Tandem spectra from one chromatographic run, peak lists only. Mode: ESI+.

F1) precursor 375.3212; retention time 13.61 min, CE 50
strong (>30%): 50.1455 58.8345 78.4375 174.6953 181.2744 202.8959 228.4291 352.3490 370.6914

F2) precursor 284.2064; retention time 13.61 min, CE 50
strong (>30%): 53.1675 59.0857 106.8970 140.5072 280.1771

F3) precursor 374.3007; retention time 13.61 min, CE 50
strong (>30%): 59.6876 60.4097 102.3753 241.1684

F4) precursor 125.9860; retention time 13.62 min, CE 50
strong (>30%): 51.1300 55.6197 108.0447 116.3028
medium (5-30%): 105.6039

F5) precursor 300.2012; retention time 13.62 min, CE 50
strong (>30%): 56.8407 61.9821 65.0182 81.7862 115.6541 139.8791 197.4810

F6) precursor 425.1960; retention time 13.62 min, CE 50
strong (>30%): 66.8929 72.5002 79.9705 94.0519 157.4937 222.4969

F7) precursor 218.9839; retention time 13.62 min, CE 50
strong (>30%): 71.5954 136.9311 147.8667 165.2311

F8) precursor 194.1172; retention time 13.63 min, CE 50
strong (>30%): 135.0440 194.1174
medium (5-30%): 58.0650 107.0495

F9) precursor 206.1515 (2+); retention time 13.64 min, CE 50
strong (>30%): 55.6845 58.0653 79.0588 84.0807 143.6861 160.0852 206.1531 300.6652 377.5576

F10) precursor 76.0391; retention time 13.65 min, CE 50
strong (>30%): 45.9297 63.7430 64.0703 76.0393

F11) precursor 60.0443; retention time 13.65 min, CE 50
strong (>30%): 43.0178 60.0443
weak (<5%): 42.0337

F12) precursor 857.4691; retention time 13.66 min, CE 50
strong (>30%): 436.5266 450.4633 465.9424 475.8326 488.8168 559.3734 595.5290 605.8547 641.1262 669.2750 673.4395 695.8475 754.3539 849.0837

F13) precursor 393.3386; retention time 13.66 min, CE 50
strong (>30%): 322.2528
medium (5-30%): 55.3370 67.9313 113.1797 155.1891

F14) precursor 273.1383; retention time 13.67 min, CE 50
strong (>30%): 60.7368 77.1860 88.6858 102.7216 144.7967 203.0901 223.4841 269.8886 273.1359

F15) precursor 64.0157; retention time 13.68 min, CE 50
strong (>30%): 40.2756 40.3104 41.5960 43.8672 47.5815 48.7191 49.0743 50.5625 52.2522 52.2582 54.9479 55.7580 56.7700 61.0715

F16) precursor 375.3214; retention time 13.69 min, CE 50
strong (>30%): 56.1744 66.8073

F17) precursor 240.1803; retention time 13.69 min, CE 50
strong (>30%): 55.6391 120.2150 174.5535 189.5404

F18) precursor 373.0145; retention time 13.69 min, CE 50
strong (>30%): 61.4684 84.1154 92.1653 100.2675 142.9483 161.5137 345.8641

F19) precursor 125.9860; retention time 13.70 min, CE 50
strong (>30%): 46.8385 62.6548 80.5694 108.0445

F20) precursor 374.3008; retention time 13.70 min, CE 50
strong (>30%): 158.2078 166.6582 221.6884 299.3849

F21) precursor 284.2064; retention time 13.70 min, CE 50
strong (>30%): 50.9784 62.0024 94.0586 122.5543 279.3694

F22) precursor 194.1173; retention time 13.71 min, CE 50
strong (>30%): 135.0441 194.1177
medium (5-30%): 58.0651 107.0491 185.8352

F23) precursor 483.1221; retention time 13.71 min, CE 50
strong (>30%): 55.1988 82.6156 92.6128 119.6885 161.2381 197.3006 261.5198 396.4958 436.0358

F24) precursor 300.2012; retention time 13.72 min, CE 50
strong (>30%): 52.0583 89.9542 281.8230

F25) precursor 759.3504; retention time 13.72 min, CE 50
strong (>30%): 140.9670 172.1908 269.2821 320.3243 328.9983 368.8205 383.0014 475.4731 575.8126 650.6470 708.1933 713.9504 741.8751 755.0749

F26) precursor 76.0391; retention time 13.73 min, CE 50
strong (>30%): 42.7865 43.1662 63.8402 73.2513 76.0395

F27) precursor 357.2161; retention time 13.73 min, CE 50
strong (>30%): 58.0651 168.0692 225.1257
medium (5-30%): 93.9824 98.0729 121.9681 131.9265

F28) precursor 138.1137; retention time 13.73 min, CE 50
strong (>30%): 74.0785
medium (5-30%): 43.2702 45.7913 66.5012 83.4510 84.3978 89.3101 115.7254 121.0880

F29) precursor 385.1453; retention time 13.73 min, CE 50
strong (>30%): 89.6304 151.7369 151.9863 166.9571

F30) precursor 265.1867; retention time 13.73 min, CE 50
strong (>30%): 52.6602 108.8972 179.4416 228.4267

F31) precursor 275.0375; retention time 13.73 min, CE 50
strong (>30%): 56.5718 58.6839 60.2353 61.0747 135.7569 142.9481 147.4081

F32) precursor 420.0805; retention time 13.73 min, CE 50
strong (>30%): 56.2125 66.1555 91.7628 94.9086 103.3567 133.2168 145.8392 286.0864

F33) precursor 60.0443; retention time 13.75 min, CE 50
strong (>30%): 43.0178 60.0443
weak (<5%): 42.0338

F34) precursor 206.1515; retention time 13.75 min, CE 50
strong (>30%): 66.0216 84.0807 206.1519

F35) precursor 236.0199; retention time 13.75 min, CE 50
strong (>30%): 64.9526 80.0788 82.8675 128.9984 174.1555

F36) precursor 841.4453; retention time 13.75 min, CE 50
strong (>30%): 104.4254 110.0713 775.4172 797.9256

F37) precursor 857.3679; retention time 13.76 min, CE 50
strong (>30%): 727.3593

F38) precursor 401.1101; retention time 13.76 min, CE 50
strong (>30%): 65.0203 70.0650 136.9311 154.9424 251.9948 341.3771

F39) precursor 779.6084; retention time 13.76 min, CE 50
strong (>30%): 412.2793 421.2215 432.1902 453.5757 467.5234 476.2708 492.9769 527.8398 554.5893 556.8845 639.0756 662.8221 698.7280 751.7864

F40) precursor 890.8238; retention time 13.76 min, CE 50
strong (>30%): 1002.7183 1098.1692 4382.4131

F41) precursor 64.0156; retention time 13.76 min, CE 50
strong (>30%): 41.4177 42.2606 42.8416 43.6659 46.8120 47.1662 47.7903 49.4662 51.9835 53.8216 54.5444 55.5561 56.7278 61.4332

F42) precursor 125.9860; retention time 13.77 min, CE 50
strong (>30%): 80.8841 84.9599 108.0445 113.0315

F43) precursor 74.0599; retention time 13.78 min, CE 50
strong (>30%): 46.0651
medium (5-30%): 74.0599

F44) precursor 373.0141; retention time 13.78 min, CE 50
strong (>30%): 138.3982 201.8434 306.3378

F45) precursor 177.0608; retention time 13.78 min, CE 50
strong (>30%): 46.9140 53.9552 98.1173 170.8570 177.0617

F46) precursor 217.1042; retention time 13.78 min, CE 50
strong (>30%): 111.7045 195.7507

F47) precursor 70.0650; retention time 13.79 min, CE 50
strong (>30%): 70.0651
weak (<5%): 45.0485

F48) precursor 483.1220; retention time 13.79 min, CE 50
strong (>30%): 56.5436 75.8452 76.4306 79.2803 94.4851 98.1433 325.9115

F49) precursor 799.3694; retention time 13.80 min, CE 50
strong (>30%): 84.0807 110.0710 194.2101 246.0532 305.3673 633.7967

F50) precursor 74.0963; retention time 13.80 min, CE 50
strong (>30%): 74.0964
medium (5-30%): 46.0651

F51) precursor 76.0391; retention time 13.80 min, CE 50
strong (>30%): 44.0481 51.5179 62.9279 66.6335 76.0394

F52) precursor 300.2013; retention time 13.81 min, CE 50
strong (>30%): 92.6127 105.2385 132.2824 159.6700 195.6742

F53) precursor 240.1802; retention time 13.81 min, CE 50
strong (>30%): 90.5190 147.4793 161.3297 181.6709

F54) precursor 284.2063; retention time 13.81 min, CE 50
strong (>30%): 62.1044 82.8404 95.6756

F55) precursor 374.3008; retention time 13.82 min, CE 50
strong (>30%): 56.1447 69.8609 74.6967 160.0393 173.6510 225.3880 352.5378

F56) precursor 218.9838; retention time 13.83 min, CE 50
strong (>30%): 52.2081 80.3708 153.1770 158.9893

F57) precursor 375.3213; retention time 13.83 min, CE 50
strong (>30%): 83.9295 127.9975 148.8433 170.8342 178.0147 212.8242

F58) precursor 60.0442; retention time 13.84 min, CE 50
strong (>30%): 43.0178 60.0443
weak (<5%): 42.0338

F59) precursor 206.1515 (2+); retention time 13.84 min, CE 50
strong (>30%): 63.9799 82.7139 116.0536 187.5058 273.2086

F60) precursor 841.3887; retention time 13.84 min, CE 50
strong (>30%): 1695.5560 4982.7993

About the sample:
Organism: Homo sapiens (uninfected)
Acquired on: Thermo Orbitrap Exploris 240
Treatment: vehicle (DMSO)
Material: red blood cells
Time: 8 h
Health: uninfected
This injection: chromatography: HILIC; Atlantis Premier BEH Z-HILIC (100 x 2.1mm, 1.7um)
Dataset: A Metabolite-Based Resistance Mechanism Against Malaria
